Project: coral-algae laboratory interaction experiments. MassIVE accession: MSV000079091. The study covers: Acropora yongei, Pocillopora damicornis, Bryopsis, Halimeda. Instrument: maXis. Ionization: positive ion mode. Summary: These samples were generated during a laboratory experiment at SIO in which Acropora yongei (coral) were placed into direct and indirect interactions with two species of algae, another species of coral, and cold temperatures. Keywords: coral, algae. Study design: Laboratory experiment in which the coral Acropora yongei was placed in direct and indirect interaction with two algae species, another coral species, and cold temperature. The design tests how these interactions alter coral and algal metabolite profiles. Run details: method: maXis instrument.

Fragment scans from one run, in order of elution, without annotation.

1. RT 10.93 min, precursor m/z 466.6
466.5 (100), 433.3 (18), 281.3 (16), 198.0 (16), 130.0 (15), 193.1 (15), 464.3 (15), 236.1 (14), 265.2 (14), 433.2 (14), 344.8 (13), 95.1 (13), 93.1 (12), 337.5 (12), 105.4 (11), 466.4 (11), 139.1 (10), 177.2 (10)

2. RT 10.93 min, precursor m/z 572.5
572.5 (100), 570.6 (45), 530.5 (43), 128.1 (42), 294.9 (39), 159.0 (37), 387.2 (37), 227.0 (36), 372.2 (36), 323.9 (32), 390.9 (32), 279.2 (31), 448.9 (30), 159.0 (30), 281.7 (30), 347.9 (30), 570.4 (28), 570.6 (28)

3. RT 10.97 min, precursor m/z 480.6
480.5 (100), 172.1 (10), 478.3 (9), 287.0 (9), 320.3 (9), 480.7 (9), 343.3 (9), 278.1 (8), 213.1 (8), 229.9 (7), 343.1 (7), 343.2 (7), 228.3 (7), 435.3 (7), 243.3 (7), 349.2 (7), 366.2 (7), 371.2 (7)

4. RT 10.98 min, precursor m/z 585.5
227.0 (100), 585.4 (70), 254.3 (69), 585.4 (64), 159.0 (55), 174.9 (49), 59.8 (48), 309.9 (48), 227.0 (47), 459.3 (42), 175.1 (41), 242.9 (40), 310.9 (40), 266.0 (38), 283.3 (38), 246.9 (35), 316.0 (34), 499.5 (34)

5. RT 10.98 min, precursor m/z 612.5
385.3 (100), 135.0 (49), 385.4 (32), 578.4 (32), 612.5 (28), 217.1 (28), 250.2 (27), 312.3 (27), 425.8 (26), 226.9 (24), 361.2 (23), 193.5 (23), 307.2 (23), 177.2 (22), 272.0 (22), 609.3 (22), 321.1 (21), 345.2 (21)

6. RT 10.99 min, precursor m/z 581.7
282.3 (100), 254.3 (59), 227.0 (32), 242.9 (31), 240.9 (29), 255.3 (29), 510.6 (23), 170.2 (22), 216.6 (20), 308.9 (20), 241.1 (20), 380.9 (19), 240.3 (18), 330.9 (18), 536.6 (18), 477.7 (18), 244.9 (17), 254.2 (17)

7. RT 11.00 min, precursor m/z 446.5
446.4 (100), 381.3 (25), 227.0 (24), 174.9 (16), 260.2 (15), 167.6 (15), 414.3 (14), 444.0 (14), 444.3 (14), 124.1 (13), 75.4 (13), 175.0 (13), 143.0 (13), 244.0 (13), 227.1 (12), 443.3 (12), 254.1 (12), 436.7 (12)

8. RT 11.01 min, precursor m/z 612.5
385.3 (100), 159.0 (36), 612.5 (34), 386.3 (31), 141.1 (30), 172.3 (29), 346.2 (26), 272.0 (25), 337.4 (24), 313.2 (24), 365.4 (24), 610.4 (24), 271.0 (23), 135.0 (22), 329.3 (22), 345.2 (22), 385.3 (22), 375.2 (20)

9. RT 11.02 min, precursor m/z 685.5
685.4 (100), 226.9 (72), 494.6 (68), 683.6 (59), 164.4 (53), 615.5 (53), 156.1 (51), 266.0 (47), 685.6 (45), 553.4 (44), 52.5 (44), 539.6 (44), 547.5 (44), 344.2 (43), 683.6 (43), 151.2 (41), 582.3 (41), 614.8 (41)

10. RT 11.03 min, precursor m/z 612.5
385.3 (100), 345.2 (32), 263.2 (20), 386.3 (19), 135.0 (18), 612.4 (18), 227.0 (17), 122.1 (16), 283.3 (16), 365.0 (16), 609.3 (16), 430.8 (15), 216.9 (14), 387.3 (14), 181.9 (14), 610.4 (14), 279.2 (14), 255.9 (13)

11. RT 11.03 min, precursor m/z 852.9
624.8 (100), 362.9 (94), 226.9 (67), 446.9 (66), 495.6 (66), 494.6 (56), 534.9 (56), 602.8 (53), 495.6 (50), 534.8 (50), 228.0 (47), 628.5 (45), 692.8 (45), 740.6 (44), 244.0 (43), 135.0 (41), 469.9 (41), 574.8 (41)

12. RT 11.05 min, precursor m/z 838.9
430.9 (100), 294.9 (47), 362.9 (47), 227.0 (42), 566.9 (34), 498.9 (31), 566.9 (22), 159.0 (19), 431.9 (19), 201.1 (19), 446.4 (18), 353.3 (18), 350.2 (17), 795.6 (17), 838.6 (17), 144.9 (15), 161.0 (15), 284.9 (15)

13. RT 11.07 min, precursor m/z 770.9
227.0 (100), 362.9 (51), 430.9 (48), 294.9 (24), 363.9 (21), 494.6 (17), 223.9 (16), 503.3 (14), 566.9 (14), 277.2 (13), 558.4 (13), 216.9 (13), 364.9 (12), 388.8 (12), 365.3 (11), 159.0 (11), 478.5 (11), 229.0 (11)

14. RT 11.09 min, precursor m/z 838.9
430.9 (100), 362.9 (95), 227.0 (61), 494.6 (29), 566.9 (25), 498.9 (24), 294.9 (21), 836.9 (18), 227.0 (17), 218.9 (17), 619.4 (17), 159.0 (16), 470.0 (16), 431.9 (15), 94.4 (14), 170.2 (14), 228.1 (14), 495.6 (14)

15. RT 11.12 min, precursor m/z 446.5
446.4 (100), 333.4 (38), 333.3 (37), 194.2 (36), 131.1 (35), 133.1 (35), 132.1 (34), 332.3 (34), 108.1 (33), 268.3 (32), 332.3 (32), 444.3 (32), 149.1 (31), 108.0 (30), 159.0 (30), 175.0 (30), 136.1 (30), 191.0 (30)

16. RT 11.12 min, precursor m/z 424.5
424.4 (100), 222.9 (10), 256.3 (10), 240.9 (9), 284.3 (8), 374.9 (8), 342.8 (7), 201.2 (7), 262.9 (7), 54.2 (6), 95.1 (6), 210.8 (6), 287.1 (6), 116.1 (6), 160.0 (6), 172.2 (6), 414.7 (6), 223.9 (5)

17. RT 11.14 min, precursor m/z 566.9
227.0 (100), 159.0 (37), 510.6 (15), 511.6 (14), 228.0 (14), 268.3 (13), 434.9 (13), 390.9 (13), 272.3 (9), 144.6 (9), 229.0 (9), 122.1 (9), 295.0 (8), 254.3 (8), 565.4 (8), 147.1 (7), 224.1 (7), 439.1 (7)

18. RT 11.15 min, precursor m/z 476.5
476.5 (100), 476.3 (39), 390.9 (27), 473.3 (27), 274.1 (26), 286.3 (25), 398.4 (24), 435.8 (24), 130.0 (23), 128.1 (23), 287.3 (23), 445.4 (22), 135.0 (21), 226.9 (21), 300.1 (20), 423.4 (20), 476.3 (20), 141.0 (20)

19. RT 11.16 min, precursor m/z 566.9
227.0 (100), 159.0 (27), 510.6 (18), 282.3 (11), 228.0 (9), 390.9 (9), 385.3 (7), 532.3 (7), 532.8 (7), 294.9 (6), 226.2 (5), 459.2 (5), 563.8 (5), 374.9 (5), 523.5 (5), 124.8 (5), 160.3 (5), 337.2 (5)

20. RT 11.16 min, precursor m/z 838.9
362.9 (100), 430.9 (91), 227.0 (48), 494.6 (45), 498.9 (31), 431.9 (30), 294.9 (30), 130.0 (21), 372.0 (21), 566.9 (21), 363.9 (20), 350.3 (19), 413.3 (19), 184.1 (19), 159.0 (18), 711.7 (18), 220.1 (17), 266.1 (17)

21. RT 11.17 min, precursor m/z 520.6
520.6 (100), 271.3 (30), 520.5 (30), 270.3 (29), 517.3 (28), 347.9 (26), 164.9 (25), 502.8 (25), 518.5 (25), 263.4 (24), 476.5 (24), 135.0 (23), 399.9 (23), 227.0 (22), 242.3 (22), 335.0 (22), 462.3 (20), 467.9 (20)

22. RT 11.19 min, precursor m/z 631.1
227.0 (100), 631.1 (25), 159.0 (16), 631.5 (10), 130.1 (10), 134.1 (10), 499.2 (9), 628.6 (9), 569.3 (8), 311.9 (8), 505.2 (8), 631.3 (8), 483.3 (8), 613.5 (8), 330.3 (7), 371.1 (7), 410.4 (7), 228.0 (7)

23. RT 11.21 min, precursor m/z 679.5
679.5 (100), 227.0 (26), 271.0 (20), 286.3 (18), 279.2 (18), 339.3 (18), 475.1 (16), 271.0 (16), 488.9 (16), 480.8 (14), 609.2 (14), 263.1 (13), 676.4 (13), 340.0 (13), 209.0 (12), 395.2 (12), 677.5 (12), 153.3 (12)

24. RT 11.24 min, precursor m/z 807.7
227.0 (100), 807.6 (79), 135.0 (50), 804.9 (49), 336.9 (46), 600.3 (45), 216.9 (44), 66.7 (43), 805.9 (43), 271.0 (42), 601.5 (42), 400.9 (41), 134.2 (39), 401.9 (39), 430.9 (39), 264.9 (37), 567.0 (37), 269.1 (36)

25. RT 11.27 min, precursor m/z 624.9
226.9 (100), 216.9 (31), 217.1 (29), 312.9 (28), 385.3 (28), 419.2 (22), 624.6 (22), 271.0 (22), 526.5 (22), 621.5 (22), 125.9 (20), 319.3 (20), 434.9 (20), 622.4 (20), 108.0 (19), 179.1 (19), 285.1 (18), 303.0 (18)

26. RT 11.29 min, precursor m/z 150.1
134.1 (100), 135.1 (54), 121.1 (40), 106.1 (38), 115.8 (36), 118.6 (35), 69.2 (33), 107.1 (32), 120.1 (31), 123.1 (29), 133.1 (26), 92.0 (26), 49.7 (25), 122.1 (24), 132.1 (23), 133.1 (21), 119.1 (21), 115.9 (6)

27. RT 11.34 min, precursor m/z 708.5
663.5 (100), 607.4 (94), 551.3 (49), 664.5 (32), 608.4 (27), 552.4 (19), 609.4 (18), 495.3 (17), 495.6 (17), 472.8 (14), 663.3 (13), 184.1 (13), 607.5 (12), 437.2 (12), 589.5 (12), 406.5 (11), 663.6 (11), 542.3 (11)

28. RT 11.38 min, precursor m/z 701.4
227.0 (100), 362.9 (43), 701.4 (38), 228.0 (23), 159.0 (19), 175.8 (12), 523.2 (12), 342.3 (11), 51.3 (11), 227.2 (11), 389.9 (10), 701.7 (10), 364.0 (10), 372.2 (10), 470.8 (10), 377.1 (9), 473.8 (9), 666.7 (9)

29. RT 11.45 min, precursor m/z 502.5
502.5 (100), 230.9 (34), 161.1 (28), 159.0 (27), 500.8 (27), 229.0 (27), 177.0 (25), 322.9 (24), 326.8 (23), 118.0 (23), 470.4 (23), 471.4 (22), 74.4 (21), 158.1 (20), 240.9 (20), 276.9 (20), 367.1 (20), 502.5 (20)

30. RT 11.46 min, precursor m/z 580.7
282.3 (100), 254.3 (86), 492.6 (71), 255.3 (59), 227.0 (44), 380.9 (33), 439.9 (30), 493.6 (28), 310.4 (27), 398.9 (24), 330.9 (23), 313.9 (21), 434.7 (21), 480.8 (21), 510.6 (21), 373.1 (21), 382.9 (21), 296.3 (20)

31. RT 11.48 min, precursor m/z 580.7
254.3 (100), 282.3 (73), 255.3 (53), 492.5 (51), 308.9 (35), 580.7 (33), 242.9 (30), 330.9 (29), 372.2 (24), 228.0 (22), 520.6 (22), 193.5 (22), 227.0 (22), 283.3 (22), 329.9 (22), 249.6 (21), 222.9 (20), 493.5 (19)

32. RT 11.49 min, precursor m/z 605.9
226.9 (100), 266.0 (52), 366.9 (34), 556.8 (34), 294.9 (32), 269.2 (31), 603.4 (31), 91.0 (31), 466.8 (29), 227.0 (28), 267.0 (28), 287.0 (27), 535.1 (27), 489.4 (27), 130.2 (26), 201.0 (26), 244.0 (26), 271.0 (26)

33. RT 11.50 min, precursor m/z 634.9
227.0 (100), 362.9 (20), 159.0 (13), 294.9 (10), 598.9 (10), 226.9 (8), 228.0 (8), 634.6 (8), 247.9 (8), 196.5 (8), 138.9 (8), 441.4 (8), 147.1 (7), 363.2 (7), 252.1 (7), 630.8 (7), 631.5 (7), 297.9 (6)

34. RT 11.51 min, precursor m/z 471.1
116.1 (100), 130.0 (97), 172.1 (91), 471.3 (34), 116.1 (32), 356.0 (32), 469.4 (27), 160.0 (27), 198.0 (27), 84.0 (26), 45.1 (25), 332.9 (25), 344.9 (25), 220.1 (24), 305.2 (24), 174.1 (23), 222.0 (23), 431.3 (23)

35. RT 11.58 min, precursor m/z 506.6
371.2 (100), 504.5 (71), 506.4 (63), 506.6 (63), 111.1 (58), 131.4 (57), 163.2 (57), 437.2 (57), 178.6 (54), 235.1 (53), 420.8 (52), 301.1 (51), 125.1 (49), 317.2 (49), 358.9 (49), 506.3 (48), 252.9 (47), 270.3 (47)

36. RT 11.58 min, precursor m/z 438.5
438.5 (100), 371.2 (35), 107.1 (29), 331.2 (26), 228.2 (25), 285.3 (22), 270.3 (19), 340.3 (19), 108.9 (18), 201.1 (17), 438.2 (17), 257.9 (16), 200.2 (16), 242.2 (16), 347.6 (16), 436.2 (16), 438.6 (16), 190.9 (15)

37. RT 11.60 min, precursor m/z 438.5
438.5 (100), 242.2 (31), 185.0 (27), 248.0 (26), 103.0 (23), 95.1 (22), 221.1 (22), 438.6 (22), 122.8 (22), 298.1 (22), 223.5 (21), 266.3 (21), 294.4 (20), 372.2 (20), 397.1 (18), 161.0 (18), 130.0 (16), 303.2 (16)

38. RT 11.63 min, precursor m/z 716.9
227.0 (100), 243.9 (43), 444.9 (36), 647.5 (34), 159.0 (30), 488.8 (29), 117.1 (28), 698.5 (26), 366.7 (25), 271.0 (25), 463.4 (25), 242.9 (24), 398.8 (23), 166.9 (23), 714.7 (23), 558.8 (22), 380.9 (21), 238.0 (21)

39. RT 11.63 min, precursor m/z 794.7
227.0 (100), 184.1 (76), 267.1 (44), 605.4 (42), 151.1 (41), 130.2 (39), 185.1 (38), 565.8 (37), 608.7 (37), 663.4 (37), 454.1 (35), 794.6 (35), 432.9 (35), 698.9 (35), 739.7 (34), 502.8 (33), 384.9 (32), 480.9 (32)

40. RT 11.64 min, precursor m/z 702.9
227.0 (100), 159.0 (21), 362.9 (20), 294.9 (11), 228.0 (9), 430.9 (8), 106.6 (7), 349.2 (6), 699.6 (6), 266.0 (6), 247.5 (5), 363.9 (5), 700.7 (5), 682.8 (5), 343.2 (5), 472.3 (5), 570.9 (5), 310.3 (5)

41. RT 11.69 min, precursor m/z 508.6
508.6 (100), 506.6 (39), 341.2 (26), 301.2 (25), 371.2 (23), 318.6 (23), 508.8 (22), 352.2 (22), 447.3 (22), 133.0 (22), 198.0 (22), 159.0 (21), 270.3 (21), 508.4 (20), 227.0 (20), 506.3 (20), 269.3 (19), 242.3 (19)

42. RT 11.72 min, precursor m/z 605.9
266.0 (100), 227.0 (68), 603.5 (62), 298.9 (41), 546.5 (40), 237.0 (40), 237.1 (40), 264.3 (40), 201.0 (39), 288.9 (38), 286.3 (36), 355.1 (36), 133.0 (35), 262.2 (35), 552.9 (35), 603.4 (35), 269.0 (34), 314.9 (33)

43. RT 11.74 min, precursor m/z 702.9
227.0 (100), 362.9 (28), 294.9 (20), 430.9 (20), 159.0 (13), 229.0 (6), 432.9 (6), 431.0 (5), 553.4 (5), 67.7 (5), 191.9 (5), 177.0 (5), 128.1 (5), 229.0 (4), 227.0 (4), 699.5 (4), 185.9 (4), 371.1 (4)

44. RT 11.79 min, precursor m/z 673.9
266.0 (100), 159.0 (98), 227.0 (80), 671.6 (65), 131.8 (64), 191.0 (63), 247.2 (61), 441.9 (58), 116.5 (57), 673.6 (55), 362.9 (53), 420.8 (49), 540.2 (48), 148.2 (47), 241.2 (47), 183.1 (46), 540.3 (45), 407.2 (43)

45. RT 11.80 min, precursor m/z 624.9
227.0 (100), 383.9 (41), 237.1 (39), 216.9 (37), 624.5 (37), 357.1 (36), 624.7 (36), 88.4 (36), 310.0 (35), 623.3 (35), 542.1 (34), 625.3 (34), 268.2 (33), 293.1 (33), 518.8 (33), 281.9 (33), 282.3 (33), 136.9 (31)

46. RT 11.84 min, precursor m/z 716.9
227.0 (100), 385.3 (64), 295.0 (61), 159.0 (51), 647.5 (47), 294.9 (43), 195.1 (42), 447.9 (40), 466.9 (39), 556.9 (39), 696.4 (39), 446.9 (38), 401.9 (37), 670.1 (37), 441.2 (36), 714.5 (36), 310.4 (35), 560.8 (35)

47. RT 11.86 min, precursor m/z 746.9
746.8 (100), 271.0 (34), 227.0 (33), 709.4 (33), 547.3 (29), 133.0 (26), 475.0 (25), 175.1 (22), 447.9 (22), 343.0 (22), 481.1 (20), 270.3 (20), 407.0 (19), 330.1 (19), 228.0 (18), 301.2 (18), 420.4 (18), 566.9 (18)

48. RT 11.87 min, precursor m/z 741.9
266.0 (100), 227.0 (83), 404.9 (60), 262.9 (43), 197.5 (43), 505.8 (43), 191.0 (40), 135.0 (40), 270.3 (37), 430.9 (37), 167.7 (35), 362.9 (34), 534.3 (34), 271.0 (33), 338.0 (33), 317.2 (33), 738.4 (32), 267.0 (31)

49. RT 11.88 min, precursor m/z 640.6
385.3 (100), 227.0 (27), 640.5 (23), 216.9 (22), 386.3 (20), 194.1 (16), 167.1 (16), 114.7 (15), 192.1 (15), 303.9 (15), 280.3 (15), 313.0 (14), 458.9 (14), 364.3 (14), 351.9 (13), 624.8 (13), 638.6 (13), 283.3 (13)

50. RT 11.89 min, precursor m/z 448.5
448.4 (100), 190.0 (36), 91.0 (33), 189.0 (31), 106.9 (30), 316.2 (30), 61.7 (29), 241.9 (29), 174.9 (28), 95.0 (26), 159.0 (26), 201.0 (26), 265.0 (26), 294.3 (25), 413.2 (25), 448.4 (23), 155.3 (22), 254.3 (22)

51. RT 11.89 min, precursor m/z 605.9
227.0 (100), 266.0 (66), 243.0 (50), 341.2 (47), 242.9 (42), 603.4 (42), 198.0 (42), 222.1 (42), 576.4 (42), 298.9 (39), 130.0 (37), 409.2 (37), 271.0 (36), 267.0 (35), 362.9 (35), 603.7 (35), 240.9 (35), 433.2 (35)

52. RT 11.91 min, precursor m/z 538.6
282.3 (100), 227.0 (68), 159.0 (65), 283.3 (45), 266.0 (42), 538.6 (40), 254.3 (38), 492.5 (34), 233.6 (30), 268.3 (28), 133.0 (28), 342.8 (28), 270.3 (27), 130.0 (26), 240.3 (25), 109.1 (25), 536.6 (25), 432.9 (24)

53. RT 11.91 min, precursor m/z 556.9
227.0 (100), 554.3 (34), 159.0 (34), 380.9 (34), 308.9 (32), 434.9 (30), 554.9 (28), 390.2 (28), 556.5 (27), 554.4 (26), 425.2 (26), 118.7 (25), 216.9 (25), 553.4 (24), 179.0 (24), 213.9 (24), 315.2 (24), 66.3 (23)

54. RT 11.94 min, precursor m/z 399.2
130.0 (100), 287.1 (54), 198.0 (48), 166.2 (47), 91.0 (46), 311.2 (44), 399.3 (43), 243.1 (42), 56.6 (40), 239.9 (39), 283.3 (37), 253.2 (36), 399.2 (35), 399.3 (35), 80.9 (33), 150.1 (32), 210.1 (30), 107.0 (27)

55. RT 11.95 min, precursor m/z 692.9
227.0 (100), 216.9 (95), 691.2 (79), 352.9 (66), 159.0 (57), 422.9 (54), 283.3 (50), 692.5 (49), 218.9 (48), 228.0 (47), 298.9 (46), 362.9 (46), 689.4 (45), 662.4 (44), 128.3 (43), 245.1 (43), 689.2 (43), 419.2 (41)

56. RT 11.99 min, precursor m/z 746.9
746.8 (100), 226.9 (51), 159.0 (48), 743.6 (40), 709.4 (39), 318.2 (39), 273.7 (36), 382.3 (35), 709.4 (31), 430.9 (31), 268.3 (30), 378.6 (29), 271.0 (28), 272.3 (28), 347.1 (28), 641.7 (28), 274.9 (27), 407.0 (27)

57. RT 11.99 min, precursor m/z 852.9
227.0 (100), 624.8 (55), 123.1 (40), 699.7 (38), 583.9 (37), 670.8 (36), 493.2 (33), 534.9 (33), 558.8 (33), 600.9 (33), 602.8 (33), 212.4 (33), 311.0 (32), 689.8 (32), 66.7 (31), 514.9 (30), 568.8 (30), 668.8 (30)

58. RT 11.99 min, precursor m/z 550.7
550.6 (100), 226.9 (48), 227.0 (45), 143.1 (43), 313.2 (43), 366.9 (38), 548.3 (35), 137.1 (35), 348.9 (34), 276.9 (33), 263.1 (32), 484.3 (32), 270.3 (31), 300.9 (31), 454.7 (31), 271.3 (30), 548.6 (30), 480.3 (29)

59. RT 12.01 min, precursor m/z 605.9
227.0 (100), 130.0 (88), 266.0 (66), 243.9 (40), 301.2 (36), 206.1 (35), 282.9 (35), 603.4 (35), 380.9 (35), 355.1 (34), 198.0 (33), 332.1 (33), 222.0 (32), 159.0 (30), 327.0 (30), 538.8 (29), 388.9 (28), 466.8 (28)

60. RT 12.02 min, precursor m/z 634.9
227.0 (100), 159.0 (23), 362.9 (13), 228.0 (7), 54.3 (5), 266.0 (5), 305.2 (5), 548.3 (5), 385.3 (5), 244.4 (5), 434.9 (5), 173.5 (5), 498.9 (5), 141.3 (5), 226.4 (5), 352.1 (5), 153.1 (4), 494.6 (4)

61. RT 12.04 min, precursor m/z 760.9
227.0 (100), 352.9 (73), 692.8 (68), 159.0 (59), 420.9 (56), 603.3 (46), 507.9 (45), 229.0 (42), 538.0 (42), 540.8 (42), 242.8 (38), 537.4 (38), 294.9 (37), 430.9 (37), 447.2 (37), 682.7 (37), 758.6 (37), 75.9 (36)

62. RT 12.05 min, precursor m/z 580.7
282.3 (100), 254.3 (50), 492.5 (45), 283.3 (30), 240.9 (29), 227.0 (26), 244.0 (26), 511.6 (25), 510.6 (25), 312.9 (25), 282.4 (23), 91.0 (19), 330.9 (19), 227.0 (18), 577.4 (18), 471.0 (16), 398.9 (15), 464.5 (15)

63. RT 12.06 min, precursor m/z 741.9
226.9 (100), 271.0 (73), 266.0 (65), 362.9 (54), 176.6 (40), 450.8 (40), 249.0 (38), 267.0 (37), 602.6 (37), 220.8 (36), 467.3 (36), 293.2 (35), 336.9 (35), 528.3 (34), 431.0 (33), 307.3 (32), 738.8 (32), 159.0 (31)

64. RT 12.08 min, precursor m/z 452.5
452.5 (100), 100.1 (17), 240.2 (15), 371.2 (15), 181.9 (14), 239.1 (14), 256.3 (14), 180.0 (14), 385.2 (13), 191.0 (13), 170.9 (12), 236.2 (12), 305.2 (12), 304.9 (12), 135.0 (12), 211.0 (12), 315.1 (11), 300.9 (10)

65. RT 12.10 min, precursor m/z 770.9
227.0 (100), 362.9 (90), 430.9 (39), 294.9 (34), 498.9 (16), 229.0 (15), 117.0 (15), 184.1 (14), 767.5 (13), 767.6 (12), 109.1 (12), 159.0 (12), 364.9 (12), 295.0 (12), 567.8 (12), 634.9 (12), 594.8 (11), 168.2 (11)

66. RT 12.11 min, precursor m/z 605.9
266.0 (100), 227.0 (54), 284.3 (47), 160.7 (32), 293.2 (29), 335.0 (27), 442.9 (26), 461.3 (25), 198.9 (24), 248.0 (24), 355.2 (23), 200.9 (22), 271.0 (22), 160.0 (21), 435.2 (21), 159.0 (20), 398.9 (20), 576.0 (20)

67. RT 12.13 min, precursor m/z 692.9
226.9 (100), 216.9 (55), 169.7 (42), 298.1 (39), 354.9 (36), 399.3 (36), 197.7 (33), 308.9 (32), 265.9 (30), 362.9 (30), 421.9 (30), 425.1 (30), 268.7 (28), 350.9 (28), 638.8 (28), 159.0 (28), 287.2 (28), 689.5 (27)

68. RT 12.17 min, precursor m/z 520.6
520.6 (100), 518.3 (16), 518.6 (14), 300.9 (14), 133.0 (12), 322.9 (12), 270.3 (12), 520.3 (12), 520.3 (12), 393.2 (12), 366.1 (11), 520.4 (11), 180.2 (11), 217.1 (11), 518.4 (11), 298.9 (10), 114.8 (10), 304.9 (10)

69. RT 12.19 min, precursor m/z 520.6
520.6 (100), 520.3 (16), 205.0 (14), 517.4 (13), 228.0 (13), 337.2 (13), 152.5 (12), 414.2 (12), 441.8 (12), 181.0 (12), 122.1 (12), 185.6 (10), 385.2 (10), 518.3 (10), 197.1 (10), 307.7 (10), 317.2 (10), 500.4 (10)

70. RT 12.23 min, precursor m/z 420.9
216.9 (100), 421.2 (93), 241.9 (63), 160.0 (61), 222.9 (57), 223.9 (54), 54.8 (53), 347.2 (48), 163.1 (47), 248.1 (44), 259.2 (44), 419.3 (44), 55.6 (43), 240.9 (43), 264.8 (43), 419.2 (43), 419.3 (40), 149.0 (39)

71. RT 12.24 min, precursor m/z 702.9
227.0 (100), 362.9 (41), 430.9 (27), 159.0 (25), 294.9 (11), 523.4 (7), 50.9 (6), 229.0 (6), 665.9 (6), 86.8 (6), 431.9 (6), 699.5 (6), 700.6 (6), 229.0 (5), 433.9 (5), 681.6 (5), 91.0 (5), 142.0 (5)

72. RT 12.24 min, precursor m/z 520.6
520.6 (100), 518.3 (23), 159.0 (23), 385.2 (19), 520.7 (14), 127.1 (14), 390.9 (13), 317.9 (13), 476.5 (12), 490.8 (12), 270.3 (11), 271.2 (11), 476.6 (11), 430.4 (11), 520.4 (11), 319.1 (10), 227.0 (10), 483.8 (10)

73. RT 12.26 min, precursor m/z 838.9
430.9 (100), 362.9 (67), 227.0 (37), 294.9 (27), 498.9 (17), 363.9 (15), 566.9 (14), 836.6 (14), 234.1 (13), 364.9 (12), 311.0 (12), 369.1 (11), 569.1 (11), 836.9 (11), 431.9 (11), 132.5 (10), 152.8 (10), 344.3 (9)

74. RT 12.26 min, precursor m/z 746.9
746.8 (100), 226.9 (90), 709.4 (50), 743.7 (44), 342.0 (43), 744.8 (40), 462.3 (38), 509.2 (38), 571.3 (38), 362.9 (37), 407.0 (37), 207.1 (35), 398.8 (35), 695.9 (35), 119.0 (34), 489.8 (33), 139.6 (32), 205.1 (32)
